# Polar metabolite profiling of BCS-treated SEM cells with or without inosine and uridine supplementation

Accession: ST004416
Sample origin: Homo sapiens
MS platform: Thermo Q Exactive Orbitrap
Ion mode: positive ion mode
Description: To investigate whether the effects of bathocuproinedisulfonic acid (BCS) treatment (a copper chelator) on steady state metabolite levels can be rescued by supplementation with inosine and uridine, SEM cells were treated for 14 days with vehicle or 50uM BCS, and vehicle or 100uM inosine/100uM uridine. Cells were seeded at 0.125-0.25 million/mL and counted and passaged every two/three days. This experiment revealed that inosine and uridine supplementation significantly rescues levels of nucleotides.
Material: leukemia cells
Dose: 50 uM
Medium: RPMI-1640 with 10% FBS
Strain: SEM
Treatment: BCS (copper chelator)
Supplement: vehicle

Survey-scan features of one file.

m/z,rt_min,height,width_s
228.159,0.71,5.0e4,12
483.409,0.71,4.9e4,7
152.107,0.73,4.8e4,18
185.117,0.75,5.2e4,12
213.168,0.75,4.7e4,17
255.159,0.75,4.6e4,8
313.175,0.75,4.5e4,12
239.128,0.77,7.0e4,85
190.107,0.79,1.2e5,100
139.112,0.79,6.9e4,81
565.566,0.81,7.9e4,99
101.060,0.81,6.8e4,91
151.112,0.81,5.7e4,41
302.244,0.81,5.1e4,20
306.300,0.81,5.1e4,30
172.097,0.81,5.0e4,19
416.264,0.81,4.7e4,14
437.373,0.81,4.6e4,5
197.117,0.81,4.6e4,18
288.253,0.83,6.0e4,12
285.205,0.83,6.0e4,10
179.107,0.83,5.7e4,7
211.079,0.83,4.9e4,12
647.530,0.83,4.8e4,12
772.618,0.83,4.6e4,23
117.102,0.85,5.2e4,36
386.326,0.85,5.0e4,31
256.175,0.87,1.1e5,90
125.096,0.87,5.7e4,18
550.510,0.89,7.3e4,96
436.341,0.89,6.5e4,8
254.121,0.89,6.3e4,43
71.085,0.89,5.6e4,16
162.091,0.89,5.4e4,7
718.573,0.89,4.6e4,13
73.076,0.94,6.1e4,7
483.408,0.94,5.4e4,22
130.086,0.96,6.7e4,75
90.091,0.96,5.6e4,23
297.242,0.96,5.5e4,28
380.336,0.98,7.7e4,91
556.441,0.98,7.5e4,13
194.162,0.98,5.5e4,46
133.086,0.98,4.5e4,11
439.382,1.00,4.7e4,25
619.525,1.02,7.4e4,77
377.325,1.02,6.1e4,51
449.337,1.02,5.4e4,10
366.320,1.02,5.3e4,48
221.017,1.02,5.1e4,14
308.279,1.04,8.8e4,90
214.144,1.04,4.8e4,19
169.122,1.04,4.6e4,10
85.076,1.06,5.3e5,11
193.144,1.06,8.0e4,85
440.943,1.06,6.5e4,42
173.137,1.06,5.1e4,20
430.243,1.06,4.9e4,16
152.071,1.10,6.1e4,33
100.076,1.10,5.8e4,70
174.113,1.10,4.8e4,39
213.168,1.10,4.6e4,17
251.000,1.12,6.9e4,72
196.126,1.12,6.0e4,25
197.117,1.12,5.3e4,16
224.164,1.12,5.3e4,46
621.440,1.14,9.0e4,97
326.253,1.14,6.4e4,69
564.359,1.14,6.2e4,22
162.091,1.14,6.1e4,7
244.933,1.14,4.7e4,8
278.247,1.18,2.3e5,57
445.177,1.18,7.7e4,93
211.133,1.18,6.3e4,57
298.127,1.18,4.6e4,13
156.102,1.20,1.0e5,88
261.121,1.20,7.8e4,93
173.201,1.20,6.1e4,17
215.183,1.20,5.9e4,53
179.107,1.20,5.4e4,14
127.112,1.20,5.2e4,46
476.306,1.24,1.1e5,51
164.067,1.24,4.8e4,18
520.333,1.26,9.4e4,45
295.153,1.26,6.9e4,70
71.086,1.26,5.4e4,16
147.117,1.26,5.2e4,47
252.158,1.26,5.1e4,52
647.530,1.26,4.7e4,12
71.939,1.28,7.7e5,6
432.280,1.28,1.8e5,45
174.128,1.28,1.1e5,99
384.295,1.28,1.0e5,99
512.415,1.28,7.7e4,88
844.434,1.28,6.8e4,43
279.251,1.28,6.7e4,12
144.138,1.28,5.8e4,63
245.138,1.28,5.7e4,35
186.113,1.28,5.3e4,42
775.638,1.28,4.6e4,12
